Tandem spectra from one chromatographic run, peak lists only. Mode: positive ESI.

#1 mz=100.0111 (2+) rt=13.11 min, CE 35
40.5119 8
41.4718 8
42.0337 14
43.0177 75
44.0494 16
48.1582 9
51.8604 8
55.0540 97
55.5856 8
56.8683 8
57.0570 9
58.6839 8
58.9324 28
59.0602 100
59.9301 9
59.9403 36
60.0442 95
60.7047 10
60.7993 8
65.6864 8
71.6154 8
72.0805 59
75.2257 13
76.8183 8
77.7384 8
86.5504 8
132.5402 9
178.2866 46
185.1363 9
188.7392 9

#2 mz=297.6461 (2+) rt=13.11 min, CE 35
67.4651 15
67.5544 15
71.4708 15
86.0961 18
97.7656 16
103.4222 15
104.1067 17
108.8178 16
114.6830 16
119.0186 19
124.9995 18
150.0816 16
174.5656 17
178.2882 100
188.0864 18
193.1247 18
195.0359 21
235.3889 20
240.0991 60
241.6310 16
259.0014 30
277.0117 27
312.4731 18
333.0387 19
337.2703 19
381.2563 19
517.0195 17
581.8087 18

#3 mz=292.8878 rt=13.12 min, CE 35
56.0595 88
62.0559 89
85.8981 93
93.0795 86
97.0393 79
133.9321 87
176.1423 94
206.9642 75
286.1805 100

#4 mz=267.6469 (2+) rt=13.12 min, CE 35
61.0102 34
73.0465 82
75.0258 89
77.0415 42
77.8256 13
78.2937 14
84.5612 14
87.0623 14
91.0571 48
93.0362 26
96.9372 19
99.5674 16
105.0727 28
109.0644 18
109.9692 28
116.1333 16
116.9718 16
123.0803 19
137.9638 27
155.9743 63
162.8233 14
178.2837 39
178.2928 34
178.9902 19
185.0273 15
187.6815 15
192.9097 18
204.4919 16
220.9060 16
233.4443 26
245.2293 100
250.8786 23
251.8765 44
257.1444 14
273.8951 17
274.8918 39

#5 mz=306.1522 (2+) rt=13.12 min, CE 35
84.9594 6
117.8755 19
135.8861 6
169.8916 12
179.8760 14
196.8882 5
197.8866 71
198.8845 9
207.8822 19
213.8816 5
223.8656 7
241.8765 100
241.9524 4
242.8745 20
259.8871 63
260.8848 17
264.8925 26
265.8903 6
282.9030 15
283.9006 4

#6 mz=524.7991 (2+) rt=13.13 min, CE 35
86.0963 25
104.1069 100
124.9997 6
184.0732 98
185.0766 5
240.0995 5
259.0012 5
282.0032 7
313.2735 5
478.3284 49
479.3315 10
496.2324 9
496.3391 33
497.2309 25
497.3426 8
498.2320 6
515.7928 6
524.7992 65
552.2585 16
553.2577 25
554.2565 10

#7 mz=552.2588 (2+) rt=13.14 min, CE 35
86.0963 82
102.0911 16
104.1068 100
237.9711 41
238.4702 38
241.4999 18
256.9786 47
257.4777 61
257.9773 15
258.5024 25
259.0015 14
265.9842 22
266.4831 23
267.5076 54
268.0067 54
268.5066 21
268.9855 19
279.5144 14
323.6018 14
367.0880 29
367.5876 40
368.0867 19
378.1165 15
382.0935 16
382.5930 24
397.1247 15
433.7126 16
497.2308 30
501.2090 17
501.7074 31
502.2072 14
523.2214 43
523.7214 60
524.2210 35
552.2593 24
554.2569 30

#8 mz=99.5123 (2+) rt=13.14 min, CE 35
42.0337 66
43.0177 14
44.0130 5
56.9646 100
58.0649 16
58.5044 8
59.0602 4
59.0728 7
60.0443 7
61.0282 12
61.0394 29
67.5096 40
70.0122 5
74.0963 6
76.5149 63
79.0176 35
85.5201 10
88.0229 62
90.5256 10
97.0281 8
102.0910 17
102.1274 30
149.5745 5
149.5833 5
149.5927 8
149.6016 15
149.6116 26
149.6218 20
149.6314 9
149.6403 5
149.6498 7
178.2872 7

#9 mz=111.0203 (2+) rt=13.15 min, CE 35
42.0337 42
58.9325 5
75.9352 17
88.5030 84
93.9457 4
97.5083 32
100.0110 77
115.9639 4
116.9618 100
134.9724 54
157.9884 27

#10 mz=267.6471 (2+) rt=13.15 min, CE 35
67.4688 17
72.0969 16
73.0465 41
75.0258 49
88.1115 15
91.0572 21
91.1577 15
97.4099 14
110.1249 14
137.9634 19
155.9744 34
159.7307 15
178.2848 100
178.2945 27
178.7767 14
181.9204 14
245.2292 51
248.3764 14
251.8766 19
274.1826 15
274.8921 30
357.7956 16
367.3602 17
444.7512 16
483.0271 16

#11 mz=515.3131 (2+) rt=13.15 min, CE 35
86.0962 11
104.1068 100
313.2737 6
478.3283 13
485.7756 7
515.3126 96

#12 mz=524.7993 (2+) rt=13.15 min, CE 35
86.0963 25
104.1068 100
105.1102 13
124.9997 6
149.6054 4
149.6157 6
184.0732 91
185.0766 10
240.0996 4
259.0015 4
283.9989 8
313.2738 5
316.0252 6
478.3285 33
479.3317 25
480.3348 6
496.3390 30
497.2305 14
497.3424 15
498.2315 20
499.2337 6
516.2940 5
553.2576 12
554.2566 29
555.2595 8

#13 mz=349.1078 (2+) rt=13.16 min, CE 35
71.0852 10
85.1009 6
86.0962 6
95.0852 12
104.1066 8
198.9773 28
199.4762 100
199.9755 17
204.4863 10
210.4853 9
210.9841 29
211.4838 7
212.4836 6
213.4917 18
217.9854 14
218.4843 50
218.9844 15
226.9907 45
227.4896 89
227.9895 21
229.4934 7
229.9924 15
230.4927 7
238.4990 7
238.9980 18
239.4982 7
311.8589 7
328.0950 31
328.5942 57
329.0942 34
337.1003 8
337.5994 36
338.1005 15
344.9318 13
349.1074 23
376.8876 10

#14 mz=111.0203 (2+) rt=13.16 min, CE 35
42.0337 38
58.9325 4
75.9352 16
88.5030 100
97.5083 26
100.0110 47
116.9617 89
134.9723 23
157.9884 9

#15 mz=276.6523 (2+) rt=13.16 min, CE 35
61.3648 22
63.2001 26
71.6818 28
83.8309 21
91.8041 23
104.1099 21
109.1008 29
116.7979 25
147.2359 24
178.2832 98
178.2933 100
189.9999 20
204.2793 24
204.7119 22
235.1689 23
303.1119 22
309.2131 24
312.7433 24
379.3862 23
499.3268 22
503.5122 24

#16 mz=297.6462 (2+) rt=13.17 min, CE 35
69.1123 42
71.8888 42
74.2485 41
85.1009 44
86.0961 54
95.0852 56
125.5700 47
125.7924 47
144.1216 48
150.3351 45
178.2905 100
181.6003 48
184.0734 60
209.3407 42
240.0994 95
250.9380 49
256.0244 63
290.8300 47
340.9783 44
481.5530 46
534.3710 44
546.0425 49
574.9874 47
575.5881 46

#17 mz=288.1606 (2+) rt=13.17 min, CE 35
86.0961 15
104.1066 29
112.9906 24
120.5186 5
124.9994 5
129.5239 36
131.0012 14
138.5293 45
148.5317 28
157.5370 100
158.0387 7
162.9462 5
166.5423 21
169.0450 14
178.2858 12
180.9570 9
184.0730 42
198.9676 5
210.9675 8
240.0992 8
258.6412 14
267.6464 66
268.1482 16
276.6517 41
277.1533 10
288.1599 6
296.0566 5
313.2050 7

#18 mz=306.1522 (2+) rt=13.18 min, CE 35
64.9607 7
68.7657 6
70.1223 6
75.8677 6
84.9596 10
97.0645 8
99.0439 7
105.6498 6
117.8757 11
127.0751 6
169.8916 10
178.2870 14
179.8757 10
185.2961 7
187.3645 7
196.8883 11
197.8864 53
207.8814 13
218.9360 12
223.8651 7
237.7296 6
240.0995 11
241.8762 100
241.9508 10
242.8738 15
259.8867 51
260.8856 12
264.8922 25
282.9043 13
427.6998 6

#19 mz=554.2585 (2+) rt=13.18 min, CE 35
86.0960 14
102.0909 3
104.1065 17
178.2848 8
178.2946 3
184.0728 3
238.4693 5
238.9685 7
239.4683 2
242.4977 2
257.4772 6
257.9771 8
258.4763 4
259.5002 4
259.9990 2
266.9816 5
267.4806 2
268.0062 6
268.5055 9
269.0049 3
316.0244 3
367.5879 4
368.0866 9
368.5862 4
369.0881 2
383.0927 4
383.5915 2
397.6240 3
434.2105 5
449.1967 2
502.2061 5
502.7081 3
524.2205 16
524.7198 9
525.2203 3
554.2570 100

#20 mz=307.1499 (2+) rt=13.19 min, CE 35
84.8391 13
84.9592 12
86.0962 18
97.0644 17
118.8732 24
119.0859 11
123.0804 14
129.0465 11
136.8841 13
149.0958 12
178.2883 22
184.0737 13
195.9312 13
196.8883 23
197.8860 29
198.8839 37
207.8819 12
211.0372 14
219.0963 12
241.8770 18
242.8740 73
243.8712 24
255.0059 21
259.8863 13
260.8844 100
261.8828 47
265.8901 34
275.1346 61
275.6343 25
283.9008 27
284.1397 15
284.6426 17
284.8987 21
286.6428 14
307.1514 65
601.6212 12

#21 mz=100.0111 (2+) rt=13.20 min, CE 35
41.1041 5
43.0177 31
44.0129 22
44.0493 28
46.0929 5
47.4945 5
50.7479 5
53.0383 7
55.0178 9
55.0540 100
56.0493 12
57.0445 9
57.0571 11
57.0695 6
58.0285 17
58.0650 13
68.9944 8
70.0649 12
72.0442 11
72.0805 46
77.0413 6
81.8256 5
82.0649 15
83.0852 11
109.5966 6
110.3390 6
122.9472 6
151.7848 5
154.2899 5
160.3834 6
178.2891 20

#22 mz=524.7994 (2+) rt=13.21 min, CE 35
86.0963 26
104.1069 100
124.9997 5
184.0732 97
185.0767 5
240.0994 4
282.0032 6
313.2736 4
314.0294 5
478.3283 42
479.3316 10
496.2323 8
496.3390 28
497.2308 22
497.3425 6
498.2316 6
515.7927 4
524.7991 52
552.2585 13
553.2574 21
554.2568 9

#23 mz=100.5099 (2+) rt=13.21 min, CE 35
42.0337 14
43.0177 70
44.0130 7
55.0540 27
58.0286 4
58.0649 6
59.0602 25
60.0442 100
72.0443 4
72.0805 12
178.2841 13
178.2942 8

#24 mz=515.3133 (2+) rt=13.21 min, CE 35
86.0961 12
104.1066 100
313.2734 6
478.3284 13
485.7758 7
515.3127 97

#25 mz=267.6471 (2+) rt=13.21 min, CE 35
61.0102 21
63.1830 12
69.9969 12
73.0466 53
75.0258 68
77.0415 28
91.0571 43
93.0364 15
96.7998 12
100.0574 14
105.0726 16
106.6822 13
123.0800 14
149.5482 14
149.5843 15
149.5932 37
149.6024 72
149.6126 100
149.6230 76
149.6322 38
149.6418 20
149.6508 23
149.6592 19
154.9670 13
172.9772 12
175.1512 15
178.2857 25
216.0777 14
225.6932 12
245.2293 96
251.8766 12
254.6043 13
427.0952 12
431.3727 13
464.4836 14
520.7833 14

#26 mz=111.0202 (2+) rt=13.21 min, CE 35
42.0337 39
58.9324 5
75.9351 18
88.5029 91
93.9456 4
97.5081 35
100.0108 81
116.9615 100
134.9720 53
157.9880 25

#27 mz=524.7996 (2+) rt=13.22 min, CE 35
86.0963 27
104.1068 100
105.1102 13
124.9996 5
178.2906 11
184.0732 94
185.0767 13
240.0995 5
283.9981 4
316.0250 5
478.3288 28
479.3323 22
480.3354 5
496.3392 21
497.2310 14
497.3424 12
498.2313 18
499.2335 7
516.2945 5
526.3770 6
553.2574 12
554.2570 25
555.2586 8

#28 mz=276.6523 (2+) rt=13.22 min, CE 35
64.1251 11
71.2414 13
78.2538 11
84.9594 46
96.4113 11
112.4214 12
121.1007 16
138.4342 11
140.4876 14
149.5752 14
149.5835 15
149.5928 33
149.6019 65
149.6119 100
149.6223 80
149.6322 49
149.6409 25
149.6499 18
149.6592 14
149.6859 13
149.6949 12
149.7036 11
162.0181 11
178.2910 22
189.0428 12
212.9457 61
235.1683 25
235.9619 16
382.5289 14

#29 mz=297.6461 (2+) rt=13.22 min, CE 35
67.3840 48
68.6840 49
79.0148 63
86.0962 57
95.0853 69
104.1068 91
110.5757 55
147.0417 47
150.3670 55
178.2916 100
221.3307 48
233.8985 74
240.0998 52
277.0120 78
315.0270 50
349.1410 51
399.6425 58
522.8251 51

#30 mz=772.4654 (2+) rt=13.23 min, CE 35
104.1068 100
124.9996 4
184.0732 95
478.3290 17
496.2328 4
496.3396 87
497.2313 10
497.3428 15
552.2594 8
553.2581 10
772.4647 14
1047.5900 18
1048.5892 32
1049.5906 11

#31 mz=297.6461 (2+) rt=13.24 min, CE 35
72.0826 10
84.5649 11
86.7929 10
88.0698 12
167.1923 13
178.2896 100
233.5048 12
233.8996 16
269.2632 13
272.4047 11
317.8006 12
337.0609 11
349.7060 10
386.0983 12

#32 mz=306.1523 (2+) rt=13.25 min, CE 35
71.2825 21
71.5656 21
72.7715 20
75.1177 19
84.9598 35
104.1065 26
122.6564 22
123.0801 29
178.2908 47
178.9550 23
182.9023 53
197.8867 61
239.9314 32
241.8766 100
243.7338 21
259.8870 39
264.8911 21
367.7824 22
467.1205 21
485.5399 23
589.4078 20
604.2791 25

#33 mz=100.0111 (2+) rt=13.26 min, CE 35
41.0385 7
42.0337 69
43.0177 28
44.0129 14
46.0286 5
46.0650 5
49.4992 6
56.0493 6
56.9646 100
58.0649 17
58.5044 37
60.0442 22
61.0282 28
61.0394 70
67.5096 61
70.0123 28
74.0597 6
74.0962 7
76.5149 15
79.0176 63
85.0281 13
88.0229 17
90.5256 9
102.0547 4
102.0910 25
102.1274 47
178.2821 4
178.2916 16

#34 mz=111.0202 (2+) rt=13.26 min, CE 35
42.0337 35
58.9324 4
75.9351 16
88.5029 100
97.5081 27
100.0108 46
116.9615 79
134.9720 21
157.9881 7

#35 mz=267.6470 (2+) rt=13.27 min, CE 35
61.0102 32
69.1357 10
73.0465 69
75.0258 87
77.0414 54
91.0571 59
93.0364 33
93.5885 10
97.0645 16
100.0576 14
100.9666 13
102.6219 10
105.0727 28
111.1171 11
113.9402 10
116.0523 11
121.1007 13
123.0798 24
126.9715 18
131.9508 14
144.9567 13
154.0012 10
154.9667 21
155.9744 11
163.1105 10
172.9770 16
178.2840 65
178.2943 38
186.9027 10
202.8954 11
226.9381 12
244.8986 10
244.9625 21
245.2292 100
385.2884 11
444.0582 10

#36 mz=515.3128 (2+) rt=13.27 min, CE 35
86.0961 10
104.1066 96
313.2733 5
478.3282 13
485.7756 6
486.2776 4
515.3127 100

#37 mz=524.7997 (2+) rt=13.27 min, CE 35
86.0964 20
104.1069 89
105.1102 5
124.9997 4
184.0733 100
185.0767 9
478.3287 24
479.3321 5
496.2328 5
496.3391 17
497.2311 14
497.3422 4
506.3591 5
524.7991 30
552.2590 8
553.2577 13
554.2566 5

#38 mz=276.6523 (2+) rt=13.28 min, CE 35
63.2213 7
70.8486 7
84.9594 100
87.6684 7
111.0438 12
112.7233 7
112.7328 8
119.0857 8
120.4849 7
121.1012 7
123.0800 9
149.4633 7
149.5439 7
149.5717 10
149.5793 13
149.5892 13
149.5977 35
149.6073 50
149.6177 57
149.6277 38
149.6368 14
149.6450 14
149.6542 7
149.6724 10
156.9751 8
178.2889 16
194.9353 15
198.6282 7
211.9363 12
212.9458 99
228.6727 7
230.9564 46
235.1695 15
235.9619 12
280.1429 7
523.6674 8

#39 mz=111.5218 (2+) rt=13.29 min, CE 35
42.0337 31
75.9351 15
88.5029 100
97.5082 22
100.0109 38
111.5189 6
116.9616 77
134.9722 19
157.9881 6

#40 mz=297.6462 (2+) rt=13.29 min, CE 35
86.0959 54
86.6991 47
88.6384 54
95.0854 54
121.3913 58
124.4468 41
140.6283 44
145.4452 48
146.7945 48
149.5209 41
151.4213 37
177.0585 47
178.2839 59
178.2918 86
196.6535 44
233.9001 100
233.9125 81
256.0025 56
256.2627 94
256.9151 48
310.4496 48
315.0255 56
351.9000 47
398.5417 49

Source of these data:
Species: Homo sapiens
Instrument: Thermo Orbitrap Fusion Lumos Tribrid
Method: reversed-phase positive
Treatment: CD19 CAR T cell therapy
Clinical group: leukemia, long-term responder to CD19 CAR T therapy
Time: day 28 after CAR T infusion
Material: bone marrow serum
This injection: sample source: Bone marrow serum
Data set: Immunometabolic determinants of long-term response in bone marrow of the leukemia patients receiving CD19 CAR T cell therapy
